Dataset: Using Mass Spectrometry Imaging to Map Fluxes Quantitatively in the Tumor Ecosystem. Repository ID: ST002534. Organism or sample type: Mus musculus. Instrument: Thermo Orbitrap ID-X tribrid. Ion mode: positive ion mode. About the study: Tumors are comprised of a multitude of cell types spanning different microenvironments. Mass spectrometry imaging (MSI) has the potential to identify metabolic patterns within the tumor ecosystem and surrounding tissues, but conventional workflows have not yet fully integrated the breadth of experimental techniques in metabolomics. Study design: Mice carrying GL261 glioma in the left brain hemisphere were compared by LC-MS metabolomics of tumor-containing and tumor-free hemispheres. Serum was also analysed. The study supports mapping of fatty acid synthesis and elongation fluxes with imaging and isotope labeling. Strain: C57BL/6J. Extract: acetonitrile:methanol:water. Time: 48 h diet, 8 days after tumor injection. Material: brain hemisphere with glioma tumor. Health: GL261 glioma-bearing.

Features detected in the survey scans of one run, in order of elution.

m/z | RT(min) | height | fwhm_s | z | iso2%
445.941 | 9.01 | 1.4e4 | 11 | - | -
93.045 | 9.01 | 1.0e4 | 15 | - | -
268.973 | 9.01 | 7.2e3 | 10 | - | -
118.065 | 9.01 | 4.7e3 | 86 | - | -
640.045 | 9.01 | 4.3e3 | 10 | - | -
139.050 | 9.05 | 4.5e3 | 31 | - | -
123.964 | 9.08 | 8.8e3 | 13 | - | -
614.773 | 9.08 | 8.5e3 | 19 | - | -
108.068 | 9.08 | 5.1e3 | 31 | - | -
74.060 | 9.08 | 3.5e3 | 23 | - | -
104.037 | 9.11 | 1.1e4 | 15 | - | -
86.096 | 9.11 | 7.3e3 | 9 | - | -
104.097 | 9.11 | 6.2e3 | 13 | - | -
104.092 | 9.11 | 4.4e3 | 13 | - | -
104.425 | 9.11 | 3.8e3 | 11 | - | -
182.084 | 9.11 | 3.3e3 | 15 | - | -
88.076 | 9.14 | 1.2e4 | 11 | - | -
454.858 | 9.14 | 1.1e4 | 173 | - | -
100.024 | 9.14 | 4.7e3 | 94 | - | -
88.112 | 9.17 | 4.4e4 | 50 | - | -
173.477 | 9.17 | 3.7e4 | 19 | - | -
105.104 | 9.17 | 2.7e4 | 15 | - | -
104.100 | 9.17 | 1.1e4 | 11 | - | -
104.113 | 9.17 | 1.0e4 | 13 | - | -
123.040 | 9.17 | 6.7e3 | 25 | - | -
104.074 | 9.17 | 4.9e3 | 17 | - | -
265.112 | 9.17 | 4.4e3 | 25 | - | -
92.032 | 9.17 | 4.2e3 | 104 | - | -
104.131 | 9.17 | 3.8e3 | 13 | - | -
110.071 | 9.20 | 4.0e4 | 46 | - | -
523.998 | 9.20 | 3.2e4 | 11 | 1 | -
126.103 | 9.20 | 1.6e4 | 8 | - | -
90.091 | 9.20 | 1.4e4 | 13 | - | -
126.066 | 9.20 | 4.1e3 | 10 | - | -
393.920 | 9.20 | 4.0e3 | 56 | - | -
152.057 | 9.20 | 3.8e3 | 89 | - | -
456.909 | 9.20 | 3.6e3 | 37 | - | -
173.478 | 9.23 | 2.8e4 | 21 | - | -
191.091 | 9.23 | 5.7e3 | 25 | - | -
341.003 | 9.27 | 4.6e4 | 10 | - | -
109.076 | 9.27 | 1.6e4 | 11 | - | -
132.077 | 9.27 | 1.4e4 | 6 | - | -
93.040 | 9.27 | 1.2e4 | 21 | - | -
190.107 | 9.27 | 1.1e4 | 27 | - | -
322.993 | 9.27 | 1.1e4 | 11 | - | -
93.045 | 9.27 | 1.1e4 | 37 | - | -
112.051 | 9.27 | 1.1e4 | 19 | - | -
158.154 | 9.27 | 9.7e3 | 40 | - | -
145.134 | 9.27 | 9.6e3 | 21 | - | -
516.967 | 9.27 | 9.3e3 | 8 | - | -
123.080 | 9.27 | 5.5e3 | 17 | - | -
237.937 | 9.27 | 4.6e3 | 67 | - | -
152.070 | 9.27 | 4.4e3 | 21 | - | -
258.978 | 9.27 | 3.8e3 | 25 | - | -
212.092 | 9.30 | 4.0e4 | 10 | - | -
726.845 | 9.30 | 1.8e4 | 114 | - | -
80.049 | 9.30 | 1.4e4 | 19 | - | -
131.118 | 9.30 | 1.4e4 | 19 | - | -
114.091 | 9.30 | 1.4e4 | 17 | - | -
750.791 | 9.30 | 1.3e4 | 112 | - | -
90.091 | 9.30 | 1.2e4 | 8 | - | -
92.035 | 9.30 | 8.8e3 | 36 | - | -
770.765 | 9.30 | 7.0e3 | 58 | - | -
89.060 | 9.30 | 7.0e3 | 13 | - | -
97.991 | 9.30 | 6.8e3 | 25 | - | -
553.846 | 9.30 | 4.1e3 | 37 | - | -
96.044 | 9.30 | 4.1e3 | 19 | - | -
118.086 | 9.30 | 3.9e3 | 46 | - | -
98.984 | 9.33 | 4.1e4 | 218 | - | -
126.103 | 9.33 | 2.3e4 | 14 | - | -
139.018 | 9.33 | 6.4e3 | 106 | - | -
199.987 | 9.33 | 4.7e3 | 14 | - | -
113.071 | 9.33 | 3.6e3 | 45 | - | -
109.076 | 9.36 | 1.6e4 | 14 | - | -
184.073 | 9.36 | 1.2e4 | 25 | - | -
121.086 | 9.36 | 9.1e3 | 10 | - | -
255.945 | 9.36 | 8.0e3 | 118 | - | -
310.098 | 9.36 | 3.1e3 | 29 | - | -
164.128 | 9.40 | 5.2e3 | 21 | - | -
234.077 | 9.40 | 3.5e3 | 23 | - | -
83.060 | 9.46 | 9.5e3 | 14 | - | -
130.050 | 9.46 | 8.2e3 | 21 | - | -
115.087 | 9.46 | 7.7e3 | 10 | - | -
132.102 | 9.46 | 7.2e3 | 33 | - | -
100.076 | 9.46 | 5.4e3 | 8 | - | -
116.143 | 9.46 | 5.2e3 | 12 | - | -
86.096 | 9.46 | 3.7e3 | 16 | - | -
104.037 | 9.49 | 1.4e4 | 47 | - | -
123.964 | 9.49 | 1.1e4 | 14 | - | -
175.144 | 9.49 | 7.7e3 | 12 | - | -
311.101 | 9.49 | 3.3e3 | 33 | - | -
141.051 | 9.53 | 4.7e3 | 8 | - | -
111.055 | 9.53 | 4.4e3 | 23 | - | -
89.060 | 9.56 | 6.9e3 | 12 | - | -
124.076 | 9.56 | 2.9e3 | 14 | - | -
91.029 | 9.59 | 5.1e4 | 23 | - | -
105.045 | 9.59 | 1.6e4 | 82 | - | -
130.159 | 9.59 | 1.4e4 | 23 | - | -
414.862 | 9.59 | 5.1e3 | 44 | - | -
123.040 | 9.59 | 4.9e3 | 29 | - | -
163.133 | 9.59 | 4.6e3 | 41 | - | -
88.076 | 9.59 | 4.1e3 | 14 | - | -
236.909 | 9.59 | 2.9e3 | 29 | - | -
81.044 | 9.62 | 1.6e4 | 47 | - | -
369.250 | 9.62 | 1.1e4 | 14 | - | -
123.100 | 9.62 | 7.2e3 | 23 | - | -
236.934 | 9.62 | 6.5e3 | 37 | - | -
185.128 | 9.62 | 5.6e3 | 16 | - | -
72.081 | 9.62 | 4.8e3 | 15 | - | -
145.985 | 9.62 | 4.5e3 | 8 | - | -
150.055 | 9.62 | 3.1e3 | 23 | - | -
82.048 | 9.62 | 2.8e3 | 25 | - | -
352.928 | 9.65 | 4.9e4 | 43 | - | -
357.250 | 9.65 | 1.4e4 | 14 | 1 | -
203.147 | 9.65 | 1.0e4 | 14 | - | -
218.223 | 9.65 | 6.8e3 | 41 | - | -
179.128 | 9.65 | 6.4e3 | 8 | - | -
374.910 | 9.65 | 5.6e3 | 84 | - | -
157.028 | 9.65 | 4.4e3 | 83 | - | -
125.107 | 9.65 | 4.1e3 | 74 | - | -
360.259 | 9.65 | 3.0e3 | 10 | - | -
203.150 | 9.69 | 7.7e4 | 15 | 1 | 4
156.077 | 9.69 | 5.8e4 | 17 | - | -
80.049 | 9.69 | 1.5e4 | 37 | - | -
173.477 | 9.69 | 1.5e4 | 21 | - | -
116.143 | 9.69 | 5.1e3 | 21 | - | -
126.102 | 9.69 | 3.4e3 | 16 | - | -
178.975 | 9.72 | 1.4e4 | 14 | - | -
189.157 | 9.72 | 1.1e4 | 16 | - | -
164.128 | 9.72 | 7.3e3 | 14 | - | -
152.071 | 9.72 | 7.2e3 | 21 | - | -
103.075 | 9.72 | 6.0e3 | 12 | - | -
88.076 | 9.72 | 5.2e3 | 12 | - | -
151.061 | 9.72 | 3.3e3 | 68 | - | -
106.086 | 9.72 | 3.3e3 | 12 | - | -
257.973 | 9.72 | 3.1e3 | 29 | - | -
74.060 | 9.72 | 2.9e3 | 35 | - | -
176.960 | 9.72 | 2.9e3 | 23 | - | -
130.050 | 9.75 | 1.1e4 | 10 | - | -
93.040 | 9.75 | 9.0e3 | 10 | - | -
147.077 | 9.75 | 8.6e3 | 14 | - | -
131.118 | 9.75 | 8.3e3 | 43 | - | -
89.060 | 9.75 | 6.7e3 | 14 | - | -
100.076 | 9.75 | 5.9e3 | 19 | - | -
86.060 | 9.75 | 5.4e3 | 17 | - | -
162.008 | 9.75 | 3.4e3 | 27 | - | -
471.884 | 9.75 | 3.3e3 | 93 | - | -
189.158 | 9.78 | 8.2e4 | 14 | 1 | -
74.096 | 9.78 | 4.7e4 | 56 | - | -
306.082 | 9.78 | 2.1e4 | 10 | - | -
138.091 | 9.78 | 2.0e4 | 35 | - | -
90.091 | 9.78 | 1.3e4 | 37 | - | -
190.107 | 9.78 | 1.1e4 | 37 | - | -
114.091 | 9.78 | 1.1e4 | 19 | - | -
112.050 | 9.78 | 1.1e4 | 12 | - | -
145.134 | 9.78 | 9.9e3 | 25 | - | -
87.044 | 9.78 | 9.0e3 | 29 | - | -
103.956 | 9.78 | 8.0e3 | 23 | - | -
158.154 | 9.78 | 7.9e3 | 17 | - | -
141.051 | 9.78 | 7.1e3 | 35 | - | -
145.985 | 9.78 | 6.4e3 | 12 | - | -
95.060 | 9.78 | 6.4e3 | 31 | - | -
123.080 | 9.78 | 6.3e3 | 56 | - | -
172.116 | 9.78 | 4.2e3 | 41 | - | -
124.059 | 9.78 | 3.1e3 | 17 | - | -
98.060 | 9.78 | 3.1e3 | 35 | - | -
112.076 | 9.78 | 3.0e3 | 97 | - | -
91.029 | 9.82 | 5.5e4 | 119 | - | -
121.086 | 9.82 | 1.0e4 | 60 | - | -
130.086 | 9.82 | 7.0e3 | 14 | - | -
152.082 | 9.82 | 3.6e3 | 60 | - | -
212.092 | 9.85 | 4.8e4 | 25 | - | -
322.077 | 9.85 | 3.2e4 | 10 | 1 | 28
328.097 | 9.85 | 2.1e4 | 10 | - | -
329.100 | 9.85 | 2.1e4 | 10 | - | -
327.094 | 9.85 | 2.0e4 | 10 | - | -
326.090 | 9.85 | 1.7e4 | 10 | - | -
330.104 | 9.85 | 1.7e4 | 12 | - | -
91.028 | 9.85 | 1.7e4 | 49 | - | -
325.087 | 9.85 | 1.3e4 | 10 | - | -
344.059 | 9.85 | 5.8e3 | 10 | - | -
99.055 | 9.85 | 5.1e3 | 70 | - | -
310.086 | 9.85 | 4.4e3 | 8 | - | -
349.075 | 9.85 | 4.2e3 | 8 | - | -
352.086 | 9.85 | 4.0e3 | 10 | - | -
120.066 | 9.85 | 3.8e3 | 68 | - | -
309.083 | 9.85 | 3.3e3 | 8 | - | -
528.887 | 9.85 | 3.2e3 | 14 | - | -
331.107 | 9.88 | 1.6e4 | 10 | - | -
332.110 | 9.88 | 1.2e4 | 10 | - | -
83.060 | 9.88 | 1.1e4 | 25 | - | -
84.081 | 9.88 | 6.8e3 | 10 | - | -
333.114 | 9.88 | 6.3e3 | 10 | - | -
304.066 | 9.88 | 6.2e3 | 10 | - | -
159.113 | 9.88 | 3.8e3 | 85 | - | -
307.076 | 9.88 | 2.9e3 | 8 | - | -
146.980 | 9.91 | 6.8e4 | 54 | - | -
123.964 | 9.91 | 1.4e4 | 29 | - | -
130.086 | 9.91 | 1.2e4 | 12 | - | -
93.045 | 9.91 | 6.2e3 | 17 | - | -
103.075 | 9.91 | 5.8e3 | 19 | - | -
170.118 | 9.91 | 5.0e3 | 89 | - | -
113.107 | 9.91 | 4.4e3 | 111 | - | -
79.042 | 9.95 | 5.9e4 | 10 | - | -
222.149 | 9.95 | 3.8e3 | 138 | - | -
87.044 | 9.98 | 8.9e3 | 27 | - | -
84.044 | 9.98 | 7.8e3 | 8 | - | -
148.060 | 9.98 | 7.7e3 | 10 | - | -
132.056 | 9.98 | 7.3e3 | 23 | - | -
184.073 | 9.98 | 7.0e3 | 16 | - | -
72.081 | 9.98 | 5.9e3 | 21 | - | -
116.143 | 9.98 | 5.7e3 | 8 | - | -
102.055 | 9.98 | 4.4e3 | 25 | - | -
111.092 | 9.98 | 4.3e3 | 50 | - | -
125.071 | 9.98 | 3.6e3 | 66 | - | -
100.039 | 9.98 | 3.1e3 | 25 | - | -
138.091 | 10.01 | 2.1e4 | 54 | - | -
139.123 | 10.01 | 5.7e3 | 58 | - | -
126.091 | 10.01 | 3.4e3 | 35 | - | -
200.128 | 10.01 | 3.0e3 | 86 | - | -
81.045 | 10.04 | 5.8e4 | 47 | 1 | -
112.051 | 10.04 | 1.0e4 | 23 | - | -
89.060 | 10.04 | 6.3e3 | 16 | - | -
145.985 | 10.04 | 5.7e3 | 16 | - | -
188.070 | 10.04 | 5.7e3 | 10 | - | -
88.076 | 10.04 | 4.5e3 | 17 | - | -
139.050 | 10.04 | 3.9e3 | 120 | - | -
553.845 | 10.04 | 3.8e3 | 23 | - | -
194.117 | 10.04 | 2.9e3 | 19 | - | -
124.087 | 10.04 | 2.8e3 | 39 | - | -
173.477 | 10.08 | 1.3e4 | 17 | - | -
83.060 | 10.08 | 9.3e3 | 29 | - | -
116.107 | 10.14 | 1.3e4 | 12 | - | -
89.060 | 10.14 | 5.8e3 | 19 | - | -
95.060 | 10.14 | 5.6e3 | 23 | - | -
146.980 | 10.17 | 7.6e4 | 14 | - | -
116.143 | 10.17 | 6.6e3 | 12 | - | -
188.070 | 10.17 | 6.4e3 | 19 | - | -
88.067 | 10.17 | 3.7e3 | 10 | - | -
103.956 | 10.20 | 7.6e3 | 52 | - | -
314.915 | 10.20 | 6.7e3 | 222 | - | -
86.096 | 10.20 | 5.3e3 | 15 | - | -
89.070 | 10.20 | 4.5e3 | 14 | - | -
191.139 | 10.20 | 4.3e3 | 12 | - | -
152.091 | 10.20 | 3.6e3 | 14 | - | -
184.090 | 10.20 | 3.2e3 | 14 | - | -
107.060 | 10.20 | 3.2e3 | 68 | - | -
114.091 | 10.24 | 8.4e3 | 17 | - | -
87.063 | 10.24 | 3.3e3 | 19 | - | -
161.165 | 10.27 | 8.1e4 | 15 | 1 | -
236.938 | 10.27 | 6.6e4 | 285 | - | -
394.891 | 10.27 | 4.8e4 | 279 | - | -
80.049 | 10.27 | 1.8e4 | 33 | - | -
104.037 | 10.27 | 1.5e4 | 27 | - | -
173.478 | 10.27 | 1.5e4 | 66 | - | -
203.086 | 10.27 | 1.2e4 | 39 | - | -
253.965 | 10.27 | 1.2e4 | 231 | - | -
393.907 | 10.27 | 9.6e3 | 170 | - | -
139.123 | 10.27 | 6.4e3 | 49 | - | -
184.073 | 10.27 | 6.3e3 | 25 | - | -
103.075 | 10.27 | 6.0e3 | 15 | - | -
116.143 | 10.27 | 5.5e3 | 45 | - | -
123.040 | 10.27 | 5.1e3 | 33 | - | -
90.073 | 10.27 | 5.0e3 | 14 | - | -
390.891 | 10.27 | 4.4e3 | 68 | - | -
476.840 | 10.27 | 4.0e3 | 47 | - | -
172.097 | 10.27 | 2.8e3 | 21 | - | -
146.980 | 10.30 | 7.1e4 | 23 | - | -
127.073 | 10.30 | 3.7e4 | 298 | - | -
190.107 | 10.30 | 1.0e4 | 56 | - | -
166.086 | 10.30 | 9.8e3 | 14 | - | -
115.087 | 10.30 | 9.1e3 | 43 | - | -
116.071 | 10.30 | 9.0e3 | 12 | - | -
86.060 | 10.30 | 7.9e3 | 37 | - | -
100.076 | 10.30 | 7.4e3 | 23 | - | -
132.102 | 10.30 | 7.0e3 | 31 | - | -
88.076 | 10.30 | 6.6e3 | 39 | - | -
72.081 | 10.30 | 6.5e3 | 17 | - | -
141.051 | 10.30 | 6.1e3 | 29 | - | -
93.045 | 10.30 | 6.1e3 | 17 | - | -
102.055 | 10.30 | 5.7e3 | 12 | - | -
126.055 | 10.30 | 4.2e3 | 76 | - | -
130.086 | 10.30 | 3.8e3 | 12 | - | -
124.039 | 10.30 | 3.4e3 | 93 | - | -
90.021 | 10.30 | 3.3e3 | 25 | - | -
529.903 | 10.30 | 3.1e3 | 39 | - | -
212.092 | 10.37 | 4.3e4 | 23 | - | -
352.929 | 10.37 | 4.1e4 | 68 | - | -
236.934 | 10.37 | 7.9e3 | 12 | - | -
528.887 | 10.37 | 3.2e3 | 25 | - | -
133.063 | 10.37 | 3.0e3 | 27 | - | -
246.181 | 10.40 | 4.5e4 | 16 | 1 | 7
116.107 | 10.40 | 2.0e4 | 39 | - | -
110.071 | 10.40 | 1.3e4 | 10 | - | -
161.163 | 10.40 | 1.3e4 | 33 | - | -
112.051 | 10.40 | 9.6e3 | 19 | - | -
145.986 | 10.40 | 7.2e3 | 54 | - | -
152.092 | 10.40 | 5.6e3 | 12 | - | -
123.080 | 10.40 | 5.3e3 | 23 | - | -
96.044 | 10.40 | 4.3e3 | 51 | - | -
92.032 | 10.40 | 3.6e3 | 107 | - | -
161.165 | 10.43 | 7.0e4 | 21 | - | -
123.055 | 10.43 | 6.3e4 | 83 | - | -
145.134 | 10.43 | 1.2e4 | 37 | - | -
115.087 | 10.43 | 1.1e4 | 16 | - | -
116.071 | 10.43 | 1.1e4 | 14 | - | -
83.085 | 10.43 | 6.6e3 | 10 | - | -
133.097 | 10.43 | 6.5e3 | 14 | - | -
86.096 | 10.43 | 5.0e3 | 8 | - | -
199.987 | 10.43 | 4.4e3 | 21 | - | -
202.924 | 10.43 | 3.9e3 | 84 | - | -
220.932 | 10.43 | 3.2e3 | 85 | - | -
100.111 | 10.46 | 2.7e4 | 12 | - | -
130.086 | 10.46 | 5.0e3 | 10 | - | -
127.087 | 10.46 | 3.3e3 | 70 | - | -
161.128 | 10.50 | 2.0e4 | 8 | - | -
166.086 | 10.50 | 1.2e4 | 21 | - | -
255.097 | 10.50 | 4.0e3 | 16 | - | -
102.055 | 10.50 | 3.0e3 | 8 | - | -
129.102 | 10.50 | 2.9e3 | 45 | - | -
161.129 | 10.56 | 2.3e4 | 10 | - | -
144.102 | 10.56 | 9.1e3 | 18 | - | -
114.091 | 10.56 | 8.9e3 | 19 | - | -
260.114 | 10.56 | 3.0e3 | 18 | - | -
574.827 | 10.59 | 2.7e4 | 118 | - | -
612.812 | 10.59 | 8.2e3 | 107 | - | -
100.076 | 10.59 | 7.2e3 | 35 | - | -
89.060 | 10.59 | 5.6e3 | 23 | - | -
236.934 | 10.59 | 5.5e3 | 8 | - | -
394.883 | 10.59 | 3.1e3 | 126 | - | -
629.838 | 10.59 | 2.8e3 | 19 | - | -
104.037 | 10.63 | 1.3e4 | 14 | - | -
137.069 | 10.63 | 1.2e4 | 18 | - | -
130.159 | 10.63 | 1.2e4 | 10 | - | -
83.060 | 10.63 | 8.4e3 | 12 | - | -
214.927 | 10.63 | 7.4e3 | 99 | - | -
494.851 | 10.63 | 6.6e3 | 43 | - | -
123.040 | 10.63 | 5.4e3 | 12 | - | -
130.086 | 10.63 | 4.7e3 | 10 | - | -
374.917 | 10.66 | 7.4e4 | 289 | - | -
156.077 | 10.66 | 1.8e4 | 8 | - | -
123.964 | 10.66 | 1.7e4 | 35 | - | -
115.087 | 10.66 | 1.1e4 | 16 | - | -
83.086 | 10.66 | 9.5e3 | 21 | - | -
748.827 | 10.66 | 6.9e3 | 70 | - | -
123.100 | 10.66 | 6.6e3 | 23 | - | -
105.954 | 10.66 | 3.9e3 | 99 | - | -
552.857 | 10.66 | 3.9e3 | 23 | - | -
118.086 | 10.66 | 3.8e3 | 23 | - | -
530.903 | 10.66 | 3.3e3 | 31 | - | -
239.149 | 10.66 | 3.0e3 | 16 | - | -
146.980 | 10.69 | 7.7e4 | 14 | - | -
145.134 | 10.69 | 1.0e4 | 16 | - | -
132.102 | 10.69 | 6.6e3 | 29 | - | -
102.055 | 10.69 | 5.2e3 | 18 | - | -
203.139 | 10.69 | 4.9e3 | 25 | - | -
137.060 | 10.69 | 4.7e3 | 18 | - | -
614.806 | 10.69 | 3.0e3 | 18 | - | -
194.117 | 10.69 | 2.9e3 | 23 | - | -
212.092 | 10.72 | 3.8e4 | 16 | - | -
656.775 | 10.72 | 4.0e3 | 62 | - | -
121.086 | 10.76 | 1.1e4 | 35 | - | -
87.044 | 10.76 | 9.9e3 | 45 | - | -
103.075 | 10.76 | 7.5e3 | 64 | - | -
91.054 | 10.76 | 4.9e3 | 17 | - | -
97.991 | 10.76 | 3.6e3 | 60 | - | -
144.065 | 10.76 | 3.5e3 | 93 | - | -
550.881 | 10.79 | 4.8e4 | 168 | 1 | -
178.975 | 10.79 | 1.5e4 | 23 | - | -
130.159 | 10.79 | 1.4e4 | 51 | - | -
137.060 | 10.79 | 1.2e4 | 8 | - | -
112.051 | 10.79 | 1.2e4 | 19 | - | -
158.154 | 10.79 | 8.7e3 | 39 | - | -
116.071 | 10.79 | 6.9e3 | 12 | - | -
95.060 | 10.79 | 6.6e3 | 37 | - | -
141.051 | 10.79 | 6.2e3 | 29 | - | -
572.850 | 10.79 | 5.5e3 | 70 | - | -
113.071 | 10.79 | 3.8e3 | 119 | - | -
258.978 | 10.79 | 3.4e3 | 103 | - | -
203.183 | 10.79 | 3.4e3 | 168 | - | -
553.846 | 10.79 | 3.3e3 | 121 | - | -
234.077 | 10.79 | 3.1e3 | 29 | - | -
103.131 | 10.79 | 2.9e3 | 49 | - | -
138.091 | 10.82 | 1.7e4 | 8 | - | -
191.091 | 10.82 | 5.7e3 | 53 | - | -
130.966 | 10.82 | 3.9e3 | 99 | - | -
390.891 | 10.82 | 3.6e3 | 14 | - | -
79.042 | 10.85 | 5.3e4 | 31 | 1 | -
147.111 | 10.85 | 1.0e4 | 19 | - | -
104.037 | 10.85 | 9.5e3 | 25 | - | -
72.081 | 10.85 | 7.8e3 | 10 | - | -
154.086 | 10.85 | 7.7e3 | 21 | - | -
213.073 | 10.85 | 4.6e3 | 111 | - | -
157.028 | 10.85 | 4.5e3 | 25 | - | -
118.065 | 10.85 | 4.5e3 | 91 | - | -
131.118 | 10.88 | 6.6e3 | 16 | - | -
123.040 | 10.88 | 5.6e3 | 12 | - | -
89.060 | 10.88 | 5.6e3 | 14 | - | -
78.009 | 10.88 | 3.3e3 | 78 | - | -
147.112 | 10.92 | 6.6e4 | 8 | - | -
